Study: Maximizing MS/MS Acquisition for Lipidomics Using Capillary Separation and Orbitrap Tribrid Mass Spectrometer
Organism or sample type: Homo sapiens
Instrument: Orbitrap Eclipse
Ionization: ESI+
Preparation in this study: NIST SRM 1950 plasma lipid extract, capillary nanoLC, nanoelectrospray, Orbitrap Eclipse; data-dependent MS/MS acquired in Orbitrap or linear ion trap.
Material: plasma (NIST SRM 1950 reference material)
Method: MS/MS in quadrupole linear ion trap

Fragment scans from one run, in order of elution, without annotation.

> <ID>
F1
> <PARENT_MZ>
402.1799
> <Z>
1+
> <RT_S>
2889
m/z,intensidade
225.9510,100
99.1271,92
225.1270,81
296.0440,69
240.1001,52
100.0220,38
222.1391,36
239.1750,35
221.1070,32
314.0970,32
166.9270,25
171.0350,22
149.0680,22
298.9880,19
300.0140,17
227.9261,16
185.0550,14
91.1040,13
295.1890,12
129.0150,12
72.9620,11
227.0350,11
149.9570,10
313.1770,8
282.1351,6
300.3761,5
167.9530,5
357.1470,4
$$$$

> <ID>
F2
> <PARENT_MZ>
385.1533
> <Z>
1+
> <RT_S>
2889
m/z,intensidade
227.0181,100
225.0100,72
223.0820,35
239.1191,30
358.7591,29
166.9700,29
299.0430,29
221.0940,29
241.1580,27
297.1261,26
226.0100,21
300.9771,21
73.0410,21
149.0200,17
358.4130,17
91.0050,17
240.8110,15
151.0050,14
240.1131,12
169.1231,12
74.9180,12
298.3481,11
359.2471,10
161.9420,10
221.9891,9
246.1011,9
150.1160,8
229.1010,7
$$$$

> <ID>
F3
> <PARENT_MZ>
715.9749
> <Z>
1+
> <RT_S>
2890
m/z,intensidade
427.7820,100
511.9070,100
606.9611,64
579.9460,62
469.7870,54
385.9810,46
442.8541,43
592.9140,43
543.9011,41
426.6990,38
468.9480,36
515.6981,30
522.7090,30
565.0660,27
356.8791,25
564.7490,24
399.8340,24
441.7430,23
510.8330,22
400.8051,21
494.7470,21
485.0170,20
523.0211,20
565.8420,18
550.8590,17
384.9710,17
470.1580,17
579.4910,16
$$$$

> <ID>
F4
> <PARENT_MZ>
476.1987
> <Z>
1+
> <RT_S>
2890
m/z,intensidade
141.9780,100
88.1210,84
302.0230,37
227.9800,30
372.2350,30
298.1260,30
296.0190,28
148.9650,28
226.9471,26
241.0110,25
223.2060,23
166.9831,23
222.0900,23
240.1070,22
225.0051,22
225.9730,20
285.0691,19
241.9341,18
221.0531,18
299.0640,17
89.1061,17
239.1950,17
224.0980,16
150.0320,16
299.9320,15
202.2150,14
150.9690,13
297.2050,13
$$$$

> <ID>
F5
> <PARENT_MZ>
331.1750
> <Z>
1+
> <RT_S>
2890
m/z,intensidade
99.0751,100
270.9741,23
71.0860,17
228.8090,12
148.9070,12
95.0430,11
56.9981,11
109.1060,11
91.0240,10
229.1590,10
313.2010,9
121.0930,8
84.9760,8
69.0350,7
88.0891,7
92.0110,6
177.0900,6
108.0110,6
73.0850,6
289.0570,6
135.0500,5
83.0401,5
149.9460,5
285.2050,4
100.9490,4
174.9801,4
123.1561,3
257.2540,3
$$$$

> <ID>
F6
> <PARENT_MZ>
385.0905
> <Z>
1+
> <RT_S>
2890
m/z,intensidade
225.0090,100
356.7210,98
239.0771,40
221.1051,36
299.0020,20
149.0421,16
227.0201,15
91.0510,15
166.9830,15
295.1700,15
73.0080,14
99.0311,8
313.0840,3
$$$$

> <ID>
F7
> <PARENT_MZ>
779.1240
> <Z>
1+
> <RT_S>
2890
m/z,intensidade
513.9250,100
582.0160,79
545.9001,43
549.9840,39
88.0760,36
608.9191,36
718.9180,34
101.9930,32
516.8671,25
544.6500,24
471.6760,20
357.0220,20
518.0520,19
522.5840,15
444.9380,14
481.9490,14
403.0871,13
387.6660,12
482.7980,12
474.6810,12
429.8810,12
121.0930,12
580.9780,11
429.0500,11
522.9600,11
434.2400,10
580.6180,10
498.8741,10
$$$$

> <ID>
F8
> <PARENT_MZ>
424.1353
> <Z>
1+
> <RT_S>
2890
m/z,intensidade
99.0840,100
133.0681,11
102.0611,11
354.0640,9
355.6630,6
88.1001,5
123.1611,5
142.0700,5
382.2350,3
101.0631,3
167.0961,3
378.2690,3
$$$$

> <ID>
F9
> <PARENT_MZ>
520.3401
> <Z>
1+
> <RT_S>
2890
m/z,intensidade
184.1131,100
104.0770,51
88.0820,35
502.2541,16
300.0610,15
148.9220,11
299.2451,10
158.9400,9
85.0410,8
360.0650,8
160.0100,8
223.0880,7
416.3701,6
443.2711,5
355.1660,5
415.9870,4
74.0070,4
478.6990,4
298.8160,4
123.1190,4
167.9170,4
94.9831,4
429.6870,4
368.9050,3
280.9720,3
503.0120,3
241.1231,3
356.7250,3
$$$$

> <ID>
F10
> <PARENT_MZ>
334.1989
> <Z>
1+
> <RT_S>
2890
m/z,intensidade
148.9350,100
88.0701,49
121.1001,25
102.0780,24
317.0641,16
241.1050,15
81.0550,13
85.0860,12
123.0720,12
203.2150,11
247.1230,11
233.1681,10
95.0711,10
111.0171,9
152.9580,8
218.9240,8
215.2090,8
96.9790,7
158.9760,7
68.8920,7
293.1431,7
191.1051,6
180.9640,6
71.0370,6
164.9761,6
225.1181,6
125.0490,6
202.8260,5
$$$$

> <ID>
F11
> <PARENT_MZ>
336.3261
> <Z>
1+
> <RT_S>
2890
m/z,intensidade
149.0631,100
89.0341,97
94.9470,64
318.3381,62
109.0640,51
97.0911,49
123.1000,46
151.0321,45
165.0730,45
150.0010,44
83.0370,39
171.1520,39
135.0010,38
278.2870,37
209.9280,33
224.1930,33
54.9770,31
86.9070,29
301.7370,29
226.9351,28
71.0660,27
294.2640,26
203.2270,26
69.0040,25
324.8121,24
208.9681,24
104.9800,24
133.0430,23
$$$$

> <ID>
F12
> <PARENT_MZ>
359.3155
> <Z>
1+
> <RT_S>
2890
m/z,intensidade
99.0500,100
99.9610,40
270.1021,15
226.1070,8
54.9301,7
81.0540,5
71.0220,5
56.9550,4
85.0701,4
341.1651,3
$$$$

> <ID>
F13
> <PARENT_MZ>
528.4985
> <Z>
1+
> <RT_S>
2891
m/z,intensidade
102.1161,100
184.0941,46
104.0670,33
103.1201,24
511.4500,8
$$$$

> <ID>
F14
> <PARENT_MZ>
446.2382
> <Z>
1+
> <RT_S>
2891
m/z,intensidade
99.0310,100
360.0320,74
72.8850,19
204.1171,16
341.9150,16
91.0841,16
203.0701,14
359.2080,13
358.8510,12
148.9920,10
167.0050,9
225.1110,8
205.1370,5
88.0600,5
168.0720,5
186.0930,5
204.8050,5
269.0740,4
185.0770,4
102.0840,4
344.0390,4
74.0361,4
150.0711,4
80.9690,4
325.7900,4
71.0601,3
357.0310,3
335.3201,3
$$$$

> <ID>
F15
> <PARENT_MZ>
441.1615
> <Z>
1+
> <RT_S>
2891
m/z,intensidade
99.0230,100
352.1700,38
102.1300,7
356.9081,6
370.9131,5
109.1480,3
158.9770,3
398.7010,3
$$$$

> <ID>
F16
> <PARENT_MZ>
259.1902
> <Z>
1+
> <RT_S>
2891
m/z,intensidade
123.0670,100
98.9481,72
54.9170,56
217.1431,48
161.0510,44
175.0661,44
95.0540,44
129.0710,44
69.0521,42
147.0030,41
56.9601,40
119.0880,35
101.1120,33
104.9841,32
93.0120,31
230.9981,31
220.8940,29
70.9761,28
111.1270,27
189.1811,26
185.1711,26
58.9630,24
202.8920,20
109.0690,20
44.9791,19
81.0490,19
215.0590,18
142.0791,18
$$$$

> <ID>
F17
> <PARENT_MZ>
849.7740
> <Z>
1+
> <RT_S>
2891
m/z,intensidade
576.5690,100
550.5550,65
549.6121,47
552.5240,30
578.5580,30
575.5430,30
184.0151,22
603.4920,17
604.4661,16
551.4351,14
551.7970,12
790.6111,10
122.9610,9
577.7531,9
86.0280,7
285.2601,6
201.1081,5
136.0060,5
109.0971,5
571.3420,5
110.9820,5
547.5340,5
265.1360,4
524.5250,4
688.4241,4
117.0891,4
575.8700,4
484.7390,3
$$$$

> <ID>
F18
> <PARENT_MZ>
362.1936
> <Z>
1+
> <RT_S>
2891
m/z,intensidade
362.1940,100
88.0460,22
334.3151,11
344.0250,9
102.0380,8
232.1461,8
98.9670,7
70.9640,7
250.0210,6
240.8071,5
327.3240,4
259.9090,4
333.8800,4
124.0610,4
276.1770,3
316.3470,3
278.1820,3
304.3760,3
344.8741,3
136.0171,3
165.0611,3
221.0590,3
208.0790,2
129.0271,2
60.0221,2
304.0000,2
222.9851,2
321.9210,2
$$$$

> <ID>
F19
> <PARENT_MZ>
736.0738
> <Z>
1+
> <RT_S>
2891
m/z,intensidade
102.0611,100
88.1190,20
74.0651,19
552.0850,16
583.7971,9
103.0980,9
525.1110,8
620.9950,8
511.4651,7
383.7050,7
428.8311,7
442.1110,6
509.9360,6
398.8611,6
355.8090,6
524.7000,5
538.9631,5
440.8480,5
525.7200,5
553.0940,4
618.8440,4
467.7591,4
575.3000,4
470.7610,4
401.6810,4
484.7920,4
402.0121,4
523.7231,4
$$$$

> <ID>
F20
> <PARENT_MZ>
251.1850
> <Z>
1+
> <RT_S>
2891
m/z,intensidade
58.9860,100
235.1660,77
102.1060,71
196.0900,45
148.9411,36
224.1810,32
101.1201,30
56.9660,29
149.9031,28
59.8900,26
192.0701,23
233.8970,20
99.0281,16
88.0810,15
121.1380,14
191.0680,14
173.0820,13
69.9920,12
234.2970,12
152.1860,11
175.0711,11
95.0640,10
135.0480,9
207.1430,9
219.7670,8
97.0600,8
125.0071,8
178.9970,8
$$$$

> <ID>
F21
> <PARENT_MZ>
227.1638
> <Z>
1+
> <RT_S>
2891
m/z,intensidade
54.9271,100
83.0790,49
72.9971,22
100.0680,4
$$$$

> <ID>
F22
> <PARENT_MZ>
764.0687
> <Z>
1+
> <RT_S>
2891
m/z,intensidade
102.0760,100
88.0741,27
103.1030,12
387.8060,8
499.6100,7
512.3590,7
288.2190,7
457.1260,7
442.9510,6
658.8650,6
471.2630,6
301.9780,6
510.7010,6
522.8730,5
330.8120,5
582.0970,5
395.7340,5
125.1571,5
620.8220,5
613.3330,5
118.8490,4
691.2940,4
384.9190,4
550.0070,4
655.9600,4
558.6210,4
166.8580,4
661.4490,4
$$$$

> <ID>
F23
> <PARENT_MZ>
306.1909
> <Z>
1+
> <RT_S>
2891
m/z,intensidade
99.0920,100
88.1120,48
264.2171,8
56.9440,7
288.2190,7
73.0270,7
112.9310,7
246.2331,5
201.0751,5
163.9021,5
227.1620,5
289.2570,4
85.0410,4
265.0171,4
121.9710,4
270.9691,3
210.1890,3
58.0890,3
$$$$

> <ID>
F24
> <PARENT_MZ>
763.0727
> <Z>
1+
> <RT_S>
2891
m/z,intensidade
102.0800,100
88.0580,69
286.0451,28
183.9420,25
619.7811,24
618.3010,14
495.8900,14
509.9980,12
394.7401,12
301.8730,12
455.8161,11
617.8920,11
448.2120,11
524.9380,10
453.2421,9
354.6931,9
483.1380,9
482.2820,9
702.2260,8
659.3460,8
454.8060,8
668.9020,8
469.5310,7
239.0421,7
473.5380,7
470.7860,7
466.6570,7
675.1810,6
$$$$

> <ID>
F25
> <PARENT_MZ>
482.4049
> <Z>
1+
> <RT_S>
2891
m/z,intensidade
88.9480,100
283.2210,90
133.0391,53
398.8610,49
142.1690,46
88.1220,45
111.1100,34
224.2211,30
184.0930,29
226.2370,28
71.0061,27
282.7950,24
341.0590,24
422.0930,23
56.9991,22
73.9370,20
464.3900,20
174.8861,19
87.0920,19
355.3920,19
126.9970,19
156.9600,18
354.8780,18
93.0570,18
465.1920,17
221.2580,17
220.1561,16
357.3000,16
$$$$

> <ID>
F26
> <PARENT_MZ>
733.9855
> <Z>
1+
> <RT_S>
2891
m/z,intensidade
74.0690,100
510.8390,69
468.5470,64
483.7770,62
184.0290,58
384.8330,54
101.9190,46
88.0930,44
469.0200,44
521.8560,39
551.5731,38
356.6720,32
493.7271,28
508.1521,27
522.9710,27
542.8940,26
514.6530,25
102.9691,24
393.7750,23
655.9900,23
513.7790,22
509.6150,22
479.8600,20
618.9631,20
427.8300,19
357.6911,19
372.0630,18
508.9441,18
$$$$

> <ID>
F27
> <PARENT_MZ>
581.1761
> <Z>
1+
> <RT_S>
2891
m/z,intensidade
381.7101,100
423.8410,74
197.0640,37
412.1461,35
353.9651,29
526.2690,28
507.9581,28
465.8520,23
411.1400,19
550.0750,15
396.6630,13
197.9500,9
184.0760,8
397.6540,8
438.9210,8
549.7031,7
104.9641,7
539.9370,7
480.4970,7
523.6260,6
373.8490,6
546.3510,6
88.0000,6
481.0400,6
248.2580,6
470.3971,6
567.8911,6
316.8931,6
$$$$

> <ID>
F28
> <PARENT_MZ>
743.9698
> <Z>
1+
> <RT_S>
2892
m/z,intensidade
184.0530,100
88.0751,62
542.0970,49
457.8200,37
500.0860,36
623.8120,36
498.9820,28
540.8361,25
74.0801,23
514.6550,23
541.7620,22
430.7420,18
480.8590,15
412.7520,15
287.1330,15
104.0690,14
97.0001,14
564.0261,13
457.3820,13
454.9340,13
397.8160,12
456.8580,11
515.0450,11
705.1251,11
444.4850,10
166.0130,9
513.9360,9
245.1591,9
$$$$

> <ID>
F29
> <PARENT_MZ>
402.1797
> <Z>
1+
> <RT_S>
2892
m/z,intensidade
148.9991,100
71.0690,95
227.0340,65
227.8840,61
298.0570,58
223.0340,50
225.9290,50
240.9601,49
363.2140,49
345.0650,37
240.0780,33
222.0421,32
296.1941,29
302.1140,27
193.0651,25
100.0820,25
224.1261,24
57.0081,23
95.0370,22
301.0981,20
225.0900,20
297.1201,20
91.0421,20
151.0160,19
123.0540,18
169.0380,18
377.2030,17
387.3071,17
$$$$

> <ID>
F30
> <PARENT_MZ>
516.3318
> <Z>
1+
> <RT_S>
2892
m/z,intensidade
102.0861,100
88.0850,33
119.0371,13
89.0370,7
85.0581,6
355.3620,4
327.2680,4
74.0160,4
90.0511,3
$$$$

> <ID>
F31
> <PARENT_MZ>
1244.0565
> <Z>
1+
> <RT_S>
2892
m/z,intensidade
829.7681,100
978.7850,38
828.5920,37
164.9250,32
283.0230,24
829.0660,18
564.4451,18
830.7610,18
563.3460,17
562.4980,16
561.3960,16
810.8080,13
712.3951,13
547.4111,12
711.5291,12
700.3201,12
151.1531,10
977.6561,9
548.9250,9
830.1500,8
301.3640,8
551.4110,8
176.9470,7
268.9180,7
814.7850,7
621.5551,7
252.9850,7
710.4670,7
$$$$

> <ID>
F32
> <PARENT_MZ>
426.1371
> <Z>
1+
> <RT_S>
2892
m/z,intensidade
355.7810,100
228.9410,56
271.2230,28
101.0440,16
349.1141,16
270.8760,16
384.0510,9
158.8490,7
366.0540,6
357.0060,5
88.0101,5
99.0041,5
142.0611,4
354.2610,4
56.8950,4
288.8180,4
80.9890,4
109.0900,4
127.0680,3
$$$$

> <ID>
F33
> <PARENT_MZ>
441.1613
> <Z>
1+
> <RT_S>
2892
m/z,intensidade
99.0100,100
100.1070,35
353.1130,25
357.6790,25
117.0380,24
59.0490,12
399.9300,12
59.9910,12
356.8520,11
372.0840,10
159.1701,8
123.0870,8
357.9900,8
175.0650,7
254.8661,7
85.1050,6
181.9331,6
89.0821,6
248.7980,6
74.0470,6
359.7270,6
353.6750,5
403.7980,5
324.6811,5
424.3800,5
382.0710,5
242.0381,4
378.9501,4
$$$$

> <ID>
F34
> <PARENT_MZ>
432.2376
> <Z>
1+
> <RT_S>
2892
m/z,intensidade
119.0960,100
135.0811,27
90.9870,8
88.9350,7
361.9821,7
70.9120,6
149.9910,6
281.2060,6
85.0630,5
360.9671,5
73.9470,4
98.8640,4
97.0821,4
167.1161,4
128.9730,4
139.1571,4
384.7750,3
397.1451,3
83.0491,3
372.1001,3
$$$$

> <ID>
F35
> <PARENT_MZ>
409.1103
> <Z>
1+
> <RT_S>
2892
m/z,intensidade
228.9860,100
270.9490,91
349.1170,15
68.9870,10
354.7271,6
56.9761,6
101.1141,6
320.8391,5
215.2530,5
123.0920,5
70.9051,5
90.0690,4
353.2010,4
227.0051,4
268.0050,4
365.3591,4
364.4340,4
111.1061,4
80.9970,4
338.3120,4
228.0671,4
206.9920,3
232.9901,3
331.1770,3
$$$$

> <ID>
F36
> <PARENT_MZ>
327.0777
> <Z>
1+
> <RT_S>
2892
m/z,intensidade
239.0721,100
221.1400,70
225.0381,37
99.0600,19
91.0720,11
220.8080,7
234.0961,6
102.0400,5
68.9461,4
227.2000,4
153.9731,4
88.0660,4
$$$$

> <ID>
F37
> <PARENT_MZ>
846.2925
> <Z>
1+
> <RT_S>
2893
m/z,intensidade
239.1340,100
299.0041,96
221.0750,54
224.9561,43
295.0180,43
313.2251,33
639.5110,30
286.2641,19
548.5730,18
573.5270,15
787.6480,15
369.0220,14
149.0560,14
569.4080,14
549.5630,13
312.7130,13
225.2660,12
806.8680,12
311.7641,12
788.6310,12
135.1400,12
716.2170,11
772.2570,11
202.1870,10
104.0640,10
372.8730,10
601.4690,10
226.9720,10
$$$$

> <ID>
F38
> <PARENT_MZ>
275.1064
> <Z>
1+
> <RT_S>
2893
m/z,intensidade
104.9491,100
197.0461,59
257.1170,26
95.0021,17
70.9200,16
56.9990,16
123.0531,14
109.1470,9
163.0331,9
219.1971,9
144.8880,8
175.0471,8
69.0220,7
118.9000,7
186.9830,6
107.0470,6
148.8720,6
214.9230,6
205.0191,6
177.2170,6
135.0721,6
215.2590,5
158.8800,5
133.1031,5
88.9460,5
217.2750,5
157.0120,4
229.0781,4
$$$$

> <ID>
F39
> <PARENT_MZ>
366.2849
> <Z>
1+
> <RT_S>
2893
m/z,intensidade
88.0530,100
56.9990,64
366.2820,62
101.0281,42
58.9061,24
80.9830,17
157.1091,16
348.1241,14
95.0280,13
99.0190,11
89.0321,11
68.9200,10
331.2230,10
73.9761,9
96.9480,9
102.1210,8
135.1250,7
235.2100,7
349.2440,7
239.2230,7
137.8651,7
114.9080,7
122.9541,6
264.1081,6
109.0220,6
282.0510,6
141.9840,5
162.8640,5
$$$$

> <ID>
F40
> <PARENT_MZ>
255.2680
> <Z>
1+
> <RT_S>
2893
m/z,intensidade
57.0461,100
68.9850,50
114.0061,47
54.9740,34
96.9990,32
149.1860,32
95.0460,28
99.0531,26
111.0510,26
71.0130,25
142.0000,24
135.0121,23
199.1470,23
156.9661,22
237.0651,21
80.9891,18
166.9830,18
125.1690,18
121.1180,18
84.9820,17
213.0761,15
153.0610,11
129.0930,11
79.0150,10
105.0120,10
195.1410,10
88.0440,10
145.0730,9
$$$$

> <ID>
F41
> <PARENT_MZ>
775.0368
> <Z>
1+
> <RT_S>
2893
m/z,intensidade
315.3541,100
509.8650,100
541.8801,84
714.9940,66
314.2960,63
467.8810,52
513.8270,44
605.0240,40
383.7000,36
577.9061,32
425.8531,31
525.9080,23
440.8931,21
482.7860,19
551.9371,19
514.9460,18
471.8441,18
424.8590,16
398.9490,12
508.9041,12
400.1090,10
605.7751,10
590.9521,10
483.9351,10
483.1550,9
510.5900,9
468.3200,8
425.5000,8
$$$$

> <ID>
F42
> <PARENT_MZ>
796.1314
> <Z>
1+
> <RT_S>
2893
m/z,intensidade
183.9841,100
554.9170,74
587.0140,50
103.1231,47
512.8150,41
470.6771,41
527.6700,41
457.9620,20
615.6510,19
86.0930,17
512.2940,17
402.3781,16
598.5000,16
591.1080,14
487.8881,14
752.5630,13
524.3380,13
202.1890,13
552.4531,13
358.4220,13
527.0050,12
83.0760,12
640.6340,12
511.9940,12
444.7970,11
734.2390,10
587.3630,10
82.0981,10
$$$$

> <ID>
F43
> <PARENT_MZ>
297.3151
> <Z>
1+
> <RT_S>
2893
m/z,intensidade
227.0031,100
54.9111,36
225.0830,28
73.0380,20
81.0340,18
56.9350,17
91.1240,17
226.0090,14
69.0410,14
229.0970,13
282.9571,10
111.0901,10
70.9780,10
139.0030,8
93.0430,8
83.1090,8
97.1330,8
95.0531,7
281.1770,7
74.9250,6
85.0980,6
120.9940,5
199.2010,5
73.9810,5
86.9480,5
133.0961,5
177.2150,4
241.2360,4
$$$$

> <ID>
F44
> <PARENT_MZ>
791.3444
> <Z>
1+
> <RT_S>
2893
m/z,intensidade
315.3340,100
184.0661,98
775.3041,36
102.1230,32
314.3180,29
775.6771,15
651.5670,13
273.1431,11
312.0090,11
464.1160,10
284.2891,9
774.6750,8
733.7090,8
201.8740,6
142.0100,6
293.3640,6
186.8090,6
239.2030,6
498.1860,6
145.0660,6
380.6740,6
561.4910,5
641.2040,5
546.9730,5
354.0610,5
507.8340,5
120.8740,5
552.3370,4
$$$$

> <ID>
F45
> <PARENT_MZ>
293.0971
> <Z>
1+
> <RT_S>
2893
m/z,intensidade
101.0271,100
123.0770,75
148.9630,24
56.9530,12
59.0040,12
109.0240,7
94.9690,7
92.9660,7
209.0831,7
251.1150,6
121.0560,6
191.1000,6
83.0771,5
107.1370,4
96.9550,4
197.0500,4
69.0500,4
275.1330,4
233.0550,3
247.2550,3
126.0610,3
$$$$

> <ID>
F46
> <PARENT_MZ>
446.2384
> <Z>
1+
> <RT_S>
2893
m/z,intensidade
149.0130,100
360.9420,64
85.0361,30
70.9870,29
56.9431,25
166.9560,16
358.9720,16
342.9791,16
73.0201,14
99.0251,13
359.9460,11
90.9670,8
225.0400,8
223.0460,8
151.0250,5
99.9450,4
345.1021,4
326.9270,4
169.1251,4
227.0360,4
93.0630,3
430.9830,3
429.1830,3
270.0951,3
$$$$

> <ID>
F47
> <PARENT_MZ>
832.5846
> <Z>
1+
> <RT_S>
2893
m/z,intensidade
184.0100,100
649.5090,92
355.0240,44
773.5441,37
146.9251,18
298.9761,16
284.9760,7
429.1980,7
627.7850,7
469.3010,6
627.3250,6
109.0921,6
73.0160,5
221.0720,5
238.9710,5
345.6800,5
814.3490,5
650.0870,4
344.0141,4
166.8931,4
385.1770,4
535.2680,4
804.8481,3
360.1240,3
313.3850,3
597.3600,3
571.4410,3
294.8800,3
$$$$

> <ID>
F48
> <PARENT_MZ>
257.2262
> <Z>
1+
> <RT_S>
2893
m/z,intensidade
57.0371,100
147.1260,41
211.2260,38
95.0460,38
183.1291,34
69.0031,32
71.0560,32
201.2000,31
85.0560,30
161.0831,28
81.0930,25
133.0641,23
97.0240,19
107.0830,18
109.0240,16
117.0771,16
122.1271,16
90.9690,15
105.0220,15
173.0220,14
88.9990,14
149.0401,14
141.9021,14
145.1031,14
171.1840,13
139.0990,12
112.9820,12
108.0570,11
$$$$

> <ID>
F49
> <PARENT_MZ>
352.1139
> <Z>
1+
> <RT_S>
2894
m/z,intensidade
99.0490,100
102.1030,10
73.9700,5
100.9280,5
54.9211,5
282.2200,3
$$$$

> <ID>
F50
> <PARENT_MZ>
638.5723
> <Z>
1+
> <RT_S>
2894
m/z,intensidade
339.3730,100
603.6140,35
414.6651,29
472.9071,24
582.2430,21
430.6880,21
358.8010,20
622.8730,20
514.7900,16
485.9781,14
604.0121,12
444.8250,11
109.1170,10
429.4420,10
430.1880,9
515.1490,9
111.0581,9
102.0320,9
596.6810,8
265.1851,8
513.9500,8
487.1611,8
458.9001,8
526.2730,8
541.3450,7
88.0611,7
341.2570,7
459.6980,7
$$$$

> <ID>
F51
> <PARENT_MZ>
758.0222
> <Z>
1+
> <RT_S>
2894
m/z,intensidade
184.1301,100
299.0580,35
358.9200,20
552.9840,19
355.0740,14
415.1760,11
239.0420,10
468.7050,10
414.8020,7
149.0300,7
167.0411,7
525.8210,6
400.8270,6
225.1341,6
221.1130,6
280.9891,6
356.6890,5
285.0451,4
503.1291,4
358.2830,4
399.8610,4
73.0310,4
295.1071,4
344.8151,4
442.6950,3
440.8491,3
$$$$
